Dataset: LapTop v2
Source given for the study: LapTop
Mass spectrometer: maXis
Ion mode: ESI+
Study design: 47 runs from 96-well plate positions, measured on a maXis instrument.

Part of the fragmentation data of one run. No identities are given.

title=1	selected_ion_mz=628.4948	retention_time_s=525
m/z | интенсивность
---: | ---:
625.963 | 0.15
625.489 | 0.23
607.523 | 0.14
595.438 | 0.14
570.440 | 0.13
519.432 | 0.18
491.399 | 0.13
349.264 | 0.12
348.250 | 0.18
347.239 | 0.19
346.225 | 0.19
345.219 | 0.37
333.168 | 0.12
331.244 | 0.13
320.199 | 0.17
319.233 | 0.13
318.195 | 0.22
317.188 | 1.00
283.161 | 0.12
243.162 | 0.14
227.971 | 0.14
151.121 | 0.13

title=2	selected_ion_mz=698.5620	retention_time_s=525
m/z | интенсивность
---: | ---:
696.564 | 0.41
695.686 | 0.32
695.543 | 0.68
695.049 | 0.36
692.690 | 0.30
690.855 | 0.31
686.325 | 0.30
681.523 | 0.32
680.758 | 0.30
669.500 | 0.39
661.493 | 0.34
659.500 | 0.30
616.445 | 0.39
545.440 | 0.38
445.290 | 0.35
430.943 | 0.48
419.263 | 0.30
417.257 | 0.49
317.195 | 0.37
311.322 | 0.44
265.992 | 0.30
226.968 | 1.00

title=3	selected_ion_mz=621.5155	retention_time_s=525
m/z | интенсивность
---: | ---:
619.499 | 1.00
618.478 | 0.51
618.219 | 0.22
617.587 | 0.23
601.493 | 0.23
547.560 | 0.24
488.570 | 0.28
434.390 | 0.31
363.251 | 0.24
358.391 | 0.24
340.379 | 0.24
340.005 | 0.26
335.221 | 0.23
296.803 | 0.22
281.173 | 0.26
217.095 | 0.28
214.172 | 0.26
212.124 | 0.24
171.098 | 0.34
135.087 | 0.23
109.115 | 0.23
105.106 | 0.21

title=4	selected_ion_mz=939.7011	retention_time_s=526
m/z | интенсивность
---: | ---:
937.747 | 0.61
936.679 | 0.51
935.759 | 0.54
765.630 | 0.48
743.557 | 0.48
685.556 | 0.46
684.417 | 0.66
683.416 | 1.00
659.414 | 0.66
615.537 | 0.50
615.456 | 0.43
601.486 | 0.43
521.342 | 0.52
430.931 | 0.50
405.168 | 0.47
317.191 | 0.67
265.978 | 0.54
227.994 | 0.40
226.968 | 0.65
158.977 | 0.56
149.145 | 0.44
127.047 | 0.53

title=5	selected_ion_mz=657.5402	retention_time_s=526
m/z | интенсивность
---: | ---:
655.568 | 0.06
655.481 | 0.05
654.164 | 0.05
621.507 | 0.05
584.366 | 0.05
447.364 | 0.06
403.276 | 0.24
402.263 | 0.32
401.259 | 1.00
385.247 | 0.06
375.251 | 0.05
370.286 | 0.05
365.260 | 0.05
362.953 | 0.06
342.234 | 0.05
326.142 | 0.05
319.192 | 0.05
243.155 | 0.05
234.897 | 0.05
209.052 | 0.05
175.048 | 0.05
150.857 | 0.06

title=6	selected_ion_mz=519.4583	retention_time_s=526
m/z | интенсивность
---: | ---:
517.515 | 0.19
517.441 | 0.11
516.406 | 0.11
481.366 | 0.11
380.310 | 0.09
366.165 | 0.09
356.308 | 0.12
327.994 | 0.13
282.963 | 0.13
267.179 | 0.09
265.119 | 0.10
264.218 | 0.14
264.188 | 0.37
263.180 | 1.00
238.158 | 0.13
235.147 | 0.11
214.982 | 0.12
182.906 | 0.10
177.059 | 0.11
176.155 | 0.12
169.191 | 0.09
153.101 | 0.11

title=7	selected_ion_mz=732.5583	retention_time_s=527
m/z | интенсивность
---: | ---:
732.560 | 0.23
731.042 | 0.11
730.593 | 0.20
730.580 | 0.13
730.559 | 0.14
729.577 | 0.21
715.779 | 0.07
705.878 | 0.08
700.554 | 0.07
700.047 | 0.20
699.541 | 0.52
699.145 | 0.09
699.041 | 0.95
698.538 | 1.00
677.514 | 0.11
630.570 | 0.09
485.321 | 0.10
471.291 | 0.08
419.344 | 0.08
279.123 | 0.09
226.967 | 0.15
144.991 | 0.07

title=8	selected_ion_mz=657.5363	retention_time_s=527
m/z | интенсивность
---: | ---:
655.606 | 0.19
655.524 | 0.32
655.476 | 0.15
655.165 | 0.15
654.480 | 0.22
654.009 | 0.17
594.415 | 0.17
538.456 | 0.19
533.346 | 0.16
415.348 | 0.34
404.274 | 0.28
403.282 | 0.23
402.266 | 0.57
401.260 | 1.00
373.213 | 0.28
362.265 | 0.16
361.232 | 0.16
345.163 | 0.15
317.192 | 0.17
158.976 | 0.17
141.102 | 0.16
121.107 | 0.15

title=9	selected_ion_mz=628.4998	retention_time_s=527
m/z | интенсивность
---: | ---:
626.439 | 0.49
625.715 | 0.33
625.487 | 0.43
621.130 | 0.36
600.199 | 0.37
582.740 | 0.33
478.671 | 0.35
438.239 | 0.35
421.399 | 0.32
387.798 | 0.42
375.244 | 0.43
347.261 | 0.42
347.233 | 0.61
345.227 | 0.78
344.236 | 0.33
330.301 | 0.33
324.064 | 0.36
317.191 | 1.00
316.989 | 0.37
226.968 | 0.33
177.107 | 0.38
173.178 | 0.35

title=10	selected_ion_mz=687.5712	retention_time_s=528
m/z | интенсивность
---: | ---:
687.568 | 0.44
685.501 | 1.00
685.032 | 0.12
684.526 | 0.35
684.015 | 0.30
683.505 | 0.15
667.504 | 0.18
603.968 | 0.16
443.368 | 0.17
429.321 | 0.14
402.264 | 0.14
401.258 | 0.39
362.956 | 0.13
289.248 | 0.18
271.942 | 0.13
261.167 | 0.15
231.217 | 0.12
226.963 | 0.17
202.863 | 0.12
173.163 | 0.30
159.151 | 0.12
115.120 | 0.15

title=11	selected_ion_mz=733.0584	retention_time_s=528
m/z | интенсивность
---: | ---:
730.911 | 0.04
730.591 | 0.05
729.588 | 0.06
703.525 | 0.04
702.757 | 0.04
700.564 | 0.07
700.044 | 0.10
699.550 | 0.24
699.048 | 0.52
698.662 | 0.05
698.545 | 1.00
698.029 | 0.04
697.540 | 0.04
673.037 | 0.04
657.463 | 0.04
646.530 | 0.05
599.464 | 0.04
430.945 | 0.04
419.268 | 0.04
362.955 | 0.06
329.766 | 0.04
226.976 | 0.16

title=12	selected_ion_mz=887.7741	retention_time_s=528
m/z | интенсивность
---: | ---:
885.818 | 0.39
885.719 | 1.00
885.622 | 0.49
884.844 | 0.44
884.723 | 0.44
633.458 | 0.42
632.473 | 0.57
631.466 | 0.41
514.354 | 0.38
471.310 | 0.53
429.298 | 0.55
333.234 | 0.45
315.227 | 0.56
298.162 | 0.38
265.972 | 0.61
233.104 | 0.38
228.980 | 0.40
227.004 | 0.39
221.134 | 0.38
181.098 | 0.38
164.938 | 0.37
158.981 | 0.53

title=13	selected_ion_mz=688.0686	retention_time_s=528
m/z | интенсивность
---: | ---:
686.541 | 0.82
686.204 | 0.65
686.060 | 0.26
685.557 | 0.94
685.492 | 1.00
684.542 | 0.50
667.518 | 0.21
628.455 | 0.22
619.517 | 0.26
582.482 | 0.17
575.481 | 0.18
429.339 | 0.21
404.273 | 0.21
403.280 | 0.17
401.261 | 0.36
265.982 | 0.25
231.214 | 0.24
226.969 | 0.22
214.173 | 0.35
185.147 | 0.20
174.167 | 0.21
173.169 | 0.49

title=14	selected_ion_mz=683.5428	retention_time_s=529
m/z | интенсивность
---: | ---:
682.034 | 0.34
681.566 | 0.44
681.520 | 0.37
680.600 | 0.23
680.517 | 0.25
666.981 | 0.26
628.480 | 0.24
618.533 | 0.24
546.458 | 0.23
545.458 | 0.23
429.323 | 0.24
403.282 | 0.37
402.268 | 0.42
401.262 | 1.00
373.220 | 0.24
285.206 | 0.22
259.138 | 0.23
214.171 | 0.34
201.127 | 0.27
185.152 | 0.41
173.169 | 0.52
115.124 | 0.23

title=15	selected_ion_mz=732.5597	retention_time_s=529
m/z | интенсивность
---: | ---:
730.588 | 0.13
730.223 | 0.05
729.710 | 0.04
729.583 | 0.06
714.287 | 0.05
709.535 | 0.05
707.217 | 0.04
706.567 | 0.04
700.555 | 0.11
700.527 | 0.05
700.052 | 0.18
699.549 | 0.33
699.047 | 0.87
698.542 | 1.00
697.622 | 0.05
643.559 | 0.04
475.340 | 0.04
459.936 | 0.05
430.942 | 0.06
282.999 | 0.04
265.985 | 0.04
226.970 | 0.15

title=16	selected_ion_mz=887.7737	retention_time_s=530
m/z | интенсивность
---: | ---:
885.715 | 1.00
885.500 | 0.39
884.648 | 0.44
883.755 | 0.62
883.690 | 0.42
758.941 | 0.39
632.465 | 0.69
631.472 | 0.46
629.461 | 0.48
618.466 | 0.41
617.479 | 0.44
574.430 | 0.39
557.433 | 0.37
543.506 | 0.35
514.087 | 0.51
430.946 | 0.50
370.022 | 0.41
311.156 | 0.36
226.971 | 0.50
198.000 | 0.36
166.144 | 0.37
164.934 | 0.58

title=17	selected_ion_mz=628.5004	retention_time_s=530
m/z | интенсивность
---: | ---:
626.541 | 0.49
626.482 | 0.32
625.565 | 0.28
625.520 | 1.00
624.467 | 0.34
616.699 | 0.27
613.616 | 0.27
608.484 | 0.28
601.475 | 0.34
570.443 | 0.32
352.146 | 0.29
347.246 | 0.77
345.276 | 0.41
345.231 | 0.55
341.205 | 0.28
333.226 | 0.28
329.274 | 0.27
318.204 | 0.26
227.156 | 0.31
202.044 | 0.26
158.979 | 0.26
78.925 | 0.31

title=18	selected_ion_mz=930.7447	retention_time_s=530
m/z | интенсивность
---: | ---:
930.732 | 1.00
928.730 | 0.14
927.724 | 0.22
844.161 | 0.09
792.660 | 0.09
767.076 | 0.08
660.580 | 0.13
617.465 | 0.08
503.394 | 0.09
499.018 | 0.08
485.390 | 0.11
423.101 | 0.08
420.928 | 0.08
391.235 | 0.09
366.188 | 0.08
311.963 | 0.10
305.012 | 0.08
267.166 | 0.09
265.985 | 0.16
249.167 | 0.08
226.971 | 0.09
99.092 | 0.08

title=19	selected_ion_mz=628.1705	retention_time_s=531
m/z | интенсивность
---: | ---:
626.479 | 0.66
626.427 | 0.78
625.452 | 0.74
625.440 | 0.91
563.468 | 0.53
502.974 | 0.51
405.326 | 0.48
373.231 | 0.55
361.230 | 0.47
347.220 | 0.75
345.209 | 0.92
343.193 | 0.77
318.167 | 0.69
317.181 | 0.89
315.149 | 0.65
313.267 | 0.48
279.159 | 0.46
226.948 | 1.00
214.160 | 0.53
197.978 | 0.51
158.966 | 0.87
152.105 | 0.47

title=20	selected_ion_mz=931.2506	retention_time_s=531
m/z | интенсивность
---: | ---:
929.680 | 1.00
928.733 | 0.46
928.672 | 0.45
928.625 | 0.41
928.609 | 0.57
927.690 | 0.49
923.975 | 0.23
910.929 | 0.28
844.146 | 0.24
795.549 | 0.24
698.497 | 0.44
649.460 | 0.26
618.467 | 0.26
560.359 | 0.23
523.980 | 0.24
430.913 | 0.25
391.014 | 0.24
275.107 | 0.25
267.160 | 0.23
265.972 | 0.35
236.998 | 0.28
158.962 | 0.27

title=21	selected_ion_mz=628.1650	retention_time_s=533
m/z | интенсивность
---: | ---:
626.423 | 0.69
625.654 | 0.68
625.476 | 0.72
625.400 | 0.84
559.455 | 0.66
429.360 | 0.42
380.244 | 0.42
373.232 | 0.64
345.218 | 0.42
341.207 | 0.42
329.250 | 0.42
318.171 | 0.45
301.252 | 0.42
284.967 | 0.48
263.165 | 0.61
243.119 | 0.49
226.950 | 1.00
218.947 | 0.46
218.118 | 0.46
211.095 | 0.60
158.964 | 0.42
112.868 | 0.50

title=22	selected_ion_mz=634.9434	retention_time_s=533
m/z | интенсивность
---: | ---:
632.485 | 0.17
632.421 | 0.23
631.494 | 0.42
631.448 | 0.14
567.442 | 0.14
550.559 | 0.15
487.218 | 0.22
430.912 | 0.27
412.960 | 0.17
362.976 | 0.17
362.930 | 0.21
351.040 | 0.14
338.117 | 0.14
323.181 | 0.17
321.161 | 0.22
265.965 | 0.16
231.069 | 0.19
228.786 | 0.14
226.953 | 1.00
158.963 | 0.38
129.982 | 0.16
73.022 | 0.15

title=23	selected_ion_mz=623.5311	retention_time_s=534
m/z | интенсивность
---: | ---:
621.521 | 0.16
621.463 | 0.19
620.802 | 0.15
620.449 | 0.15
620.411 | 0.14
395.368 | 0.23
284.158 | 0.13
281.149 | 0.15
241.197 | 0.13
217.087 | 0.13
216.924 | 0.16
212.094 | 0.23
211.094 | 1.00
197.122 | 0.22
173.131 | 0.19
164.923 | 0.14
164.152 | 0.14
158.966 | 0.13
137.137 | 0.13
111.925 | 0.13
109.097 | 0.13
105.068 | 0.21

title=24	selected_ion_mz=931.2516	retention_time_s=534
m/z | интенсивность
---: | ---:
929.667 | 1.00
929.618 | 0.42
928.688 | 0.50
928.680 | 0.71
928.606 | 0.20
927.700 | 0.55
872.662 | 0.24
864.720 | 0.17
810.615 | 0.16
705.503 | 0.17
705.461 | 0.16
469.943 | 0.15
449.205 | 0.15
430.911 | 0.18
401.040 | 0.16
362.920 | 0.23
291.166 | 0.24
245.761 | 0.15
226.958 | 0.32
223.097 | 0.15
192.785 | 0.15
139.149 | 0.16

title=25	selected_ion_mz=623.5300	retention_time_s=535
m/z | интенсивность
---: | ---:
621.927 | 0.19
621.470 | 0.27
620.936 | 0.19
395.366 | 0.80
367.136 | 0.19
364.208 | 0.16
362.241 | 0.17
315.155 | 0.15
261.245 | 0.20
226.951 | 0.19
216.932 | 0.28
212.094 | 0.29
211.093 | 1.00
199.143 | 0.16
180.879 | 0.18
165.802 | 0.19
161.133 | 0.17
159.120 | 0.16
145.104 | 0.21
129.989 | 0.15
111.883 | 0.23
95.087 | 0.16

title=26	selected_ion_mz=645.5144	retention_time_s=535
m/z | интенсивность
---: | ---:
643.487 | 0.86
643.448 | 0.90
641.534 | 0.37
559.887 | 0.32
389.239 | 0.78
375.254 | 0.31
366.142 | 0.47
361.245 | 0.30
333.164 | 0.45
305.131 | 0.35
265.139 | 0.29
259.038 | 0.29
238.146 | 0.31
235.136 | 0.32
234.081 | 0.38
233.076 | 1.00
213.168 | 0.34
197.965 | 0.29
194.215 | 0.37
173.130 | 0.29
129.988 | 0.33
123.120 | 0.34

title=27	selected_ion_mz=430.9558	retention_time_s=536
m/z | интенсивность
---: | ---:
429.321 | 0.26
428.336 | 0.15
385.231 | 0.11
365.131 | 0.26
362.915 | 0.11
349.785 | 0.12
348.985 | 0.10
335.176 | 0.09
315.166 | 0.12
314.760 | 0.11
311.294 | 0.16
302.156 | 0.10
231.119 | 0.11
228.963 | 0.11
226.953 | 1.00
195.092 | 0.11
179.997 | 0.10
158.964 | 0.39
136.112 | 0.11
90.975 | 0.13
90.933 | 0.10
58.049 | 0.09

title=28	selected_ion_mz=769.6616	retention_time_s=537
m/z | интенсивность
---: | ---:
767.597 | 0.70
767.021 | 0.34
766.874 | 0.24
765.141 | 0.21
752.554 | 0.22
744.181 | 0.22
513.335 | 0.25
488.311 | 0.26
487.313 | 0.32
486.281 | 0.37
485.340 | 0.33
485.281 | 0.32
478.356 | 0.24
430.345 | 0.22
427.285 | 0.36
362.925 | 0.59
269.120 | 0.25
239.031 | 0.23
226.988 | 0.21
226.950 | 0.59
158.963 | 1.00
130.988 | 0.28

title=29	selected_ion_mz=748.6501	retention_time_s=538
m/z | интенсивность
---: | ---:
746.525 | 0.35
746.508 | 0.54
746.184 | 0.42
746.042 | 0.39
745.557 | 0.78
745.536 | 0.40
726.146 | 0.35
719.538 | 0.38
711.396 | 0.84
710.406 | 0.46
709.375 | 1.00
678.528 | 0.37
473.108 | 0.36
375.223 | 0.36
325.134 | 0.36
252.902 | 0.36
241.105 | 0.43
226.954 | 0.52
177.014 | 0.41
163.102 | 0.35
139.142 | 0.36
77.013 | 0.37

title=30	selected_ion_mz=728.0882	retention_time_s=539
m/z | интенсивность
---: | ---:
726.497 | 1.00
725.830 | 0.24
725.550 | 0.18
725.170 | 0.20
725.021 | 0.18
724.822 | 0.16
724.554 | 0.20
699.487 | 0.20
698.990 | 0.19
698.495 | 0.22
690.465 | 0.23
686.444 | 0.17
686.148 | 0.16
685.518 | 0.17
685.432 | 0.46
661.492 | 0.19
601.537 | 0.16
473.289 | 0.20
445.253 | 0.20
262.256 | 0.32
233.078 | 0.24
226.946 | 0.27

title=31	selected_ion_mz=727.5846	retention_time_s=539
m/z | интенсивность
---: | ---:
725.888 | 0.49
725.834 | 0.69
725.587 | 0.91
725.523 | 0.86
725.168 | 0.46
725.045 | 0.55
724.831 | 0.53
724.586 | 0.98
724.513 | 0.39
724.475 | 0.64
723.574 | 0.37
705.820 | 0.42
698.485 | 0.45
690.950 | 0.53
685.428 | 1.00
657.489 | 0.36
620.486 | 0.43
417.237 | 0.41
401.089 | 0.36
262.248 | 0.76
226.951 | 0.42
164.928 | 0.40

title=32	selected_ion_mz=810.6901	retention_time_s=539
m/z | интенсивность
---: | ---:
808.579 | 0.76
742.512 | 0.52
728.528 | 0.52
728.009 | 0.48
727.505 | 0.50
683.464 | 0.71
660.973 | 0.85
525.309 | 0.59
495.288 | 0.52
401.944 | 0.65
393.242 | 0.57
380.244 | 0.49
265.963 | 1.00
263.129 | 0.48
233.083 | 0.49
226.954 | 0.87
200.955 | 0.75
190.013 | 0.57
158.962 | 0.53
129.989 | 0.78
124.933 | 0.53
90.978 | 0.53

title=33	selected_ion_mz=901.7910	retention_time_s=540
m/z | интенсивность
---: | ---:
900.164 | 0.45
899.704 | 0.70
899.640 | 1.00
898.658 | 0.59
898.168 | 0.46
717.487 | 0.62
649.477 | 0.51
644.376 | 0.46
615.430 | 0.40
589.416 | 0.40
555.038 | 0.43
541.341 | 0.40
430.930 | 0.54
430.903 | 0.92
362.936 | 0.61
361.254 | 0.39
352.912 | 0.38
349.161 | 0.39
271.058 | 0.44
226.952 | 0.70
158.964 | 0.86
129.987 | 0.76

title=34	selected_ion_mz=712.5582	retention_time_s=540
m/z | интенсивность
---: | ---:
712.562 | 1.00
711.013 | 0.64
710.602 | 0.49
710.533 | 0.37
710.487 | 0.42
710.160 | 0.42
709.557 | 0.45
686.809 | 0.38
686.485 | 0.49
653.385 | 0.36
552.394 | 0.40
512.990 | 0.37
508.936 | 0.54
508.873 | 0.36
503.321 | 0.35
432.274 | 0.42
403.674 | 0.36
401.268 | 0.55
401.223 | 0.39
265.966 | 0.84
226.954 | 0.39
158.963 | 0.60

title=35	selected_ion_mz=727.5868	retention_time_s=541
m/z | интенсивность
---: | ---:
725.969 | 0.29
725.839 | 0.59
725.592 | 0.60
725.507 | 0.56
725.167 | 1.00
725.008 | 0.28
724.574 | 0.34
724.535 | 0.26
723.878 | 0.28
706.129 | 0.27
705.830 | 0.48
705.499 | 0.41
701.619 | 0.26
686.437 | 0.40
685.435 | 0.54
661.457 | 0.25
659.456 | 0.30
589.430 | 0.30
431.287 | 0.30
417.217 | 0.37
226.952 | 0.40
148.929 | 0.26

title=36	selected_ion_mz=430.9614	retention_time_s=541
m/z | интенсивность
---: | ---:
429.323 | 0.15
429.237 | 0.12
391.113 | 0.15
385.361 | 0.12
375.194 | 0.11
365.144 | 0.32
317.104 | 0.10
255.931 | 0.14
249.181 | 0.11
238.089 | 0.10
227.958 | 0.11
226.951 | 0.72
222.048 | 0.12
204.989 | 0.12
184.897 | 0.10
168.012 | 0.12
158.994 | 0.11
158.966 | 1.00
151.128 | 0.16
147.112 | 0.12
135.003 | 0.14
104.082 | 0.11

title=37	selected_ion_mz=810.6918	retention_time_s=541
m/z | интенсивность
---: | ---:
809.077 | 0.50
808.638 | 0.36
808.583 | 0.55
807.050 | 0.49
806.547 | 0.42
774.545 | 0.31
727.521 | 0.42
702.859 | 0.32
663.177 | 0.32
553.008 | 0.44
537.908 | 0.53
497.269 | 0.31
469.931 | 0.49
465.361 | 0.32
430.921 | 0.56
401.944 | 0.99
265.964 | 0.94
227.138 | 0.31
226.951 | 1.00
197.978 | 0.33
190.194 | 0.32
158.968 | 0.32

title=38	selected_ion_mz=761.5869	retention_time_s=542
m/z | интенсивность
---: | ---:
759.642 | 0.23
759.617 | 0.21
759.112 | 0.09
758.651 | 0.25
757.652 | 0.13
757.597 | 0.13
729.586 | 0.11
729.088 | 0.19
728.577 | 0.26
728.077 | 0.74
727.575 | 1.00
727.062 | 0.09
724.610 | 0.08
690.506 | 0.09
475.428 | 0.17
445.249 | 0.08
335.211 | 0.11
265.986 | 0.11
226.972 | 0.16
225.018 | 0.08
217.105 | 0.08
178.070 | 0.08

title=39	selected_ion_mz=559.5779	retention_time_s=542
m/z | интенсивность
---: | ---:
559.572 | 1.00
557.925 | 0.11
557.469 | 0.15
556.939 | 0.10
555.368 | 0.11
534.276 | 0.09
526.386 | 0.12
473.453 | 0.11
457.157 | 0.10
447.316 | 0.09
445.350 | 0.10
303.196 | 0.13
298.306 | 0.09
287.113 | 0.11
283.184 | 0.09
249.189 | 0.12
234.142 | 0.12
228.147 | 0.10
226.978 | 0.17
222.060 | 0.10
217.098 | 0.09
189.108 | 0.12

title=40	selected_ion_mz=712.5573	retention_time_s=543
m/z | интенсивность
---: | ---:
712.557 | 1.00
711.055 | 0.22
709.661 | 0.18
709.523 | 0.14
708.599 | 0.19
694.691 | 0.14
689.245 | 0.13
686.882 | 0.26
671.032 | 0.19
659.491 | 0.13
647.511 | 0.14
539.890 | 0.13
431.312 | 0.13
414.043 | 0.17
367.248 | 0.14
364.672 | 0.16
362.953 | 0.21
266.205 | 0.14
265.998 | 0.14
226.969 | 0.18
173.181 | 0.18
115.120 | 0.16

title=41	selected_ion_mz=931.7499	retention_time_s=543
m/z | интенсивность
---: | ---:
931.757 | 1.00
929.901 | 0.11
929.758 | 0.28
928.814 | 0.26
928.739 | 0.29
927.784 | 0.44
801.565 | 0.10
731.693 | 0.10
729.226 | 0.10
589.494 | 0.10
561.434 | 0.10
545.386 | 0.10
530.995 | 0.09
469.967 | 0.12
441.000 | 0.16
430.953 | 0.17
362.967 | 0.13
353.129 | 0.10
346.328 | 0.10
266.182 | 0.10
265.988 | 0.10
226.974 | 0.40

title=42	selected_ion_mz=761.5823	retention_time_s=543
m/z | интенсивность
---: | ---:
759.647 | 0.14
759.632 | 0.13
758.656 | 0.07
757.645 | 0.14
748.720 | 0.08
729.089 | 0.10
728.578 | 0.46
728.461 | 0.08
728.363 | 0.07
728.079 | 0.82
727.579 | 1.00
726.575 | 0.07
725.280 | 0.06
609.448 | 0.07
435.659 | 0.07
430.955 | 0.15
352.935 | 0.07
265.989 | 0.12
226.969 | 0.27
201.832 | 0.06
158.977 | 0.09
135.019 | 0.07

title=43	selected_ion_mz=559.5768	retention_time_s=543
m/z | интенсивность
---: | ---:
559.569 | 1.00
556.475 | 0.12
490.536 | 0.11
387.305 | 0.10
357.181 | 0.09
352.670 | 0.10
303.266 | 0.09
301.209 | 0.09
287.187 | 0.09
287.147 | 0.11
277.206 | 0.09
276.200 | 0.11
270.271 | 0.12
265.982 | 0.12
253.268 | 0.11
249.174 | 0.12
235.059 | 0.11
233.163 | 0.13
233.139 | 0.10
203.009 | 0.10
197.991 | 0.10
158.979 | 0.10

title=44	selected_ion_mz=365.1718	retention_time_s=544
m/z | интенсивность
---: | ---:
365.172 | 1.00
363.261 | 0.04
363.212 | 0.04
306.168 | 0.04
303.259 | 0.03
287.231 | 0.04
255.724 | 0.06
244.130 | 0.04
243.129 | 0.04
237.180 | 0.04
226.972 | 0.11
225.135 | 0.04
223.042 | 0.05
197.116 | 0.04
169.908 | 0.04
163.080 | 0.05
159.005 | 0.04
158.979 | 0.09
124.845 | 0.04
109.072 | 0.04
104.102 | 0.04
90.986 | 0.04

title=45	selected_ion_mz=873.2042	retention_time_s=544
m/z | интенсивность
---: | ---:
873.199 | 1.00
870.744 | 0.28
870.493 | 0.13
869.721 | 0.47
810.704 | 0.24
764.490 | 0.12
656.711 | 0.14
566.931 | 0.15
559.576 | 0.23
526.464 | 0.11
499.043 | 0.11
498.969 | 0.14
469.970 | 0.13
420.918 | 0.12
401.983 | 0.15
362.961 | 0.23
319.174 | 0.11
277.196 | 0.11
265.986 | 0.12
226.972 | 0.45
171.045 | 0.12
129.995 | 0.12

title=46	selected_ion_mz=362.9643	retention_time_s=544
m/z | интенсивность
---: | ---:
361.268 | 0.73
361.220 | 0.36
360.243 | 0.31
345.171 | 0.18
307.174 | 0.18
304.354 | 0.16
302.916 | 0.22
301.164 | 0.24
252.136 | 0.19
243.122 | 0.18
241.273 | 0.20
228.974 | 0.17
226.975 | 0.88
204.002 | 0.21
182.073 | 0.21
163.088 | 0.21
158.982 | 1.00
152.817 | 0.18
146.906 | 0.24
136.142 | 0.20
109.842 | 0.20
90.982 | 0.25

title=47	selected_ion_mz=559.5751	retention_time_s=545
m/z | интенсивность
---: | ---:
559.579 | 0.80
557.891 | 1.00
557.233 | 0.85
556.700 | 0.75
556.456 | 0.82
556.395 | 0.59
542.496 | 0.79
493.000 | 0.84
467.307 | 0.66
332.101 | 0.85
331.160 | 0.62
330.245 | 0.54
328.131 | 0.69
319.187 | 0.74
283.188 | 0.72
275.161 | 0.87
231.109 | 0.70
218.102 | 0.57
217.937 | 0.67
216.928 | 0.59
177.153 | 0.72
122.074 | 0.57

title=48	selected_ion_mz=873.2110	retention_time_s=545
m/z | интенсивность
---: | ---:
871.671 | 0.84
871.035 | 0.19
870.666 | 0.28
870.528 | 0.19
869.648 | 0.44
850.267 | 0.19
811.626 | 0.23
810.601 | 0.26
742.499 | 0.24
741.872 | 0.20
566.902 | 0.25
560.516 | 0.18
559.511 | 0.23
485.312 | 0.18
469.923 | 0.47
430.924 | 0.32
395.353 | 0.17
362.929 | 0.58
265.964 | 0.25
226.988 | 0.21
226.951 | 1.00
82.913 | 0.17

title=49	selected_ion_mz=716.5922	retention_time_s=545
m/z | интенсивность
---: | ---:
715.079 | 0.24
714.565 | 0.45
714.506 | 0.34
713.984 | 0.41
713.534 | 1.00
712.986 | 0.37
703.987 | 0.22
691.789 | 0.21
627.015 | 0.20
601.417 | 0.28
431.274 | 0.31
429.284 | 0.23
369.254 | 0.26
290.242 | 0.21
244.182 | 0.35
243.187 | 0.28
231.198 | 0.49
226.956 | 0.43
214.152 | 0.54
185.136 | 0.24
174.157 | 0.42
173.153 | 0.40

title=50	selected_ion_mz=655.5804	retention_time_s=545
m/z | интенсивность
---: | ---:
653.498 | 0.87
653.462 | 0.67
653.119 | 0.68
636.953 | 0.86
629.427 | 0.54
547.458 | 0.49
412.214 | 0.65
403.296 | 0.47
401.239 | 0.49
399.254 | 0.57
379.254 | 0.56
345.210 | 0.89
341.230 | 0.53
341.198 | 0.53
314.028 | 0.47
255.150 | 0.49
226.953 | 0.47
205.081 | 0.47
203.089 | 0.48
197.977 | 1.00
158.967 | 0.62
49.918 | 0.54

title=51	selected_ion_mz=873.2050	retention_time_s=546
m/z | интенсивность
---: | ---:
871.700 | 0.46
871.643 | 0.61
870.719 | 0.52
870.673 | 0.39
870.320 | 0.24
870.006 | 0.20
869.713 | 0.68
727.546 | 0.20
613.443 | 0.22
598.961 | 0.29
566.932 | 0.35
559.563 | 0.59
469.955 | 0.26
432.951 | 0.26
430.942 | 0.26
418.964 | 0.20
364.949 | 0.33
334.077 | 0.22
295.250 | 0.24
265.978 | 0.33
226.966 | 1.00
75.041 | 0.23

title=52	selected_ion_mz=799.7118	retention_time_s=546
m/z | интенсивность
---: | ---:
797.671 | 0.43
796.680 | 0.50
781.051 | 0.36
728.070 | 0.98
718.542 | 0.34
664.495 | 0.37
547.396 | 0.36
546.394 | 0.44
516.372 | 0.38
515.380 | 0.34
513.370 | 0.40
489.343 | 0.34
487.348 | 0.34
439.301 | 0.34
379.224 | 0.34
287.079 | 0.34
264.068 | 0.35
226.967 | 1.00
217.094 | 0.34
211.145 | 0.34
184.906 | 0.57
158.976 | 0.52

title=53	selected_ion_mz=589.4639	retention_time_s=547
m/z | интенсивность
---: | ---:
587.588 | 0.95
587.515 | 1.00
587.450 | 0.82
586.535 | 0.65
570.438 | 0.52
554.929 | 0.54
485.394 | 0.48
423.433 | 0.71
352.920 | 0.49
333.239 | 0.63
321.302 | 0.55
309.177 | 0.42
281.320 | 0.44
277.196 | 0.61
265.988 | 0.42
252.889 | 0.40
218.931 | 0.47
215.105 | 0.53
168.127 | 0.45
158.974 | 0.57
139.040 | 0.44
99.998 | 0.44

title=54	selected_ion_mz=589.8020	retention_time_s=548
m/z | интенсивность
---: | ---:
587.586 | 0.49
587.507 | 1.00
587.470 | 0.85
574.501 | 0.41
560.333 | 0.45
455.022 | 0.38
445.427 | 0.35
416.467 | 0.38
366.938 | 0.34
365.188 | 0.37
333.226 | 0.76
332.918 | 0.38
311.215 | 0.41
305.197 | 0.41
295.130 | 0.42
252.146 | 0.39
233.157 | 0.38
232.081 | 0.40
226.968 | 0.35
215.084 | 0.35
143.157 | 0.45
130.000 | 0.42

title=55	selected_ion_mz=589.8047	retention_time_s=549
m/z | интенсивность
---: | ---:
587.935 | 0.41
587.549 | 0.55
587.492 | 1.00
587.442 | 0.65
586.419 | 0.36
584.941 | 0.47
584.417 | 0.54
575.586 | 0.39
435.277 | 0.43
365.127 | 0.57
341.126 | 0.37
333.203 | 0.44
305.033 | 0.50
304.186 | 0.42
304.162 | 0.39
281.003 | 0.37
254.879 | 0.41
251.179 | 0.50
160.041 | 0.36
158.965 | 0.74
130.002 | 0.36
125.109 | 0.42

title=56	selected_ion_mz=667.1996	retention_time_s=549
m/z | интенсивность
---: | ---:
665.550 | 0.44
665.488 | 0.28
663.494 | 0.27
634.925 | 0.24
607.396 | 0.25
602.905 | 0.25
599.466 | 0.38
597.476 | 0.34
595.477 | 0.21
580.884 | 0.25
559.375 | 0.38
535.399 | 0.21
493.595 | 0.25
413.138 | 0.21
311.302 | 0.32
308.149 | 0.21
283.260 | 0.29
270.006 | 0.20
247.833 | 0.20
226.953 | 1.00
158.962 | 0.34
125.073 | 0.20

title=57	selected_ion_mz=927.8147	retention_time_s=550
m/z | интенсивность
---: | ---:
925.953 | 0.38
789.543 | 0.38
760.480 | 0.38
647.420 | 0.65
645.383 | 0.48
631.408 | 0.51
625.507 | 0.38
592.419 | 0.48
582.663 | 0.46
559.363 | 0.44
489.249 | 0.40
434.290 | 0.38
423.935 | 0.36
401.958 | 0.55
362.919 | 0.46
347.213 | 0.45
288.145 | 0.38
267.167 | 0.39
265.960 | 0.89
251.122 | 0.56
226.949 | 0.78
158.964 | 1.00

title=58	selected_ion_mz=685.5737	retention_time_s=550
m/z | интенсивность
---: | ---:
683.534 | 0.06
682.529 | 0.07
681.530 | 0.08
667.817 | 0.06
666.218 | 0.06
647.975 | 0.06
621.548 | 0.06
618.528 | 0.06
453.228 | 0.08
429.258 | 0.09
428.240 | 0.06
403.236 | 0.09
402.235 | 0.23
401.232 | 1.00
377.224 | 0.08
361.227 | 0.09
346.203 | 0.06
265.968 | 0.08
259.104 | 0.06
233.114 | 0.06
185.187 | 0.06
158.961 | 0.06

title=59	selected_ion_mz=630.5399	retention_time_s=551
m/z | интенсивность
---: | ---:
628.773 | 0.73
628.437 | 1.00
628.098 | 0.53
627.975 | 0.18
627.442 | 0.33
559.357 | 0.19
387.222 | 0.14
375.248 | 0.18
374.237 | 0.14
373.238 | 0.16
347.225 | 0.19
319.172 | 0.16
317.173 | 0.47
290.950 | 0.15
226.952 | 0.42
215.020 | 0.15
192.052 | 0.16
192.033 | 0.14
191.032 | 0.26
158.963 | 0.35
107.094 | 0.14
105.073 | 0.14

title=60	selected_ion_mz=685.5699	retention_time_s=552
m/z | интенсивность
---: | ---:
683.534 | 0.11
683.468 | 0.09
682.992 | 0.06
682.945 | 0.06
682.533 | 0.09
682.489 | 0.10
667.208 | 0.07
628.757 | 0.07
617.434 | 0.07
545.425 | 0.06
419.247 | 0.07
403.245 | 0.20
402.235 | 0.24
401.230 | 1.00
377.229 | 0.10
365.139 | 0.08
345.245 | 0.07
343.196 | 0.07
259.161 | 0.06
226.948 | 0.17
207.141 | 0.07
111.045 | 0.08
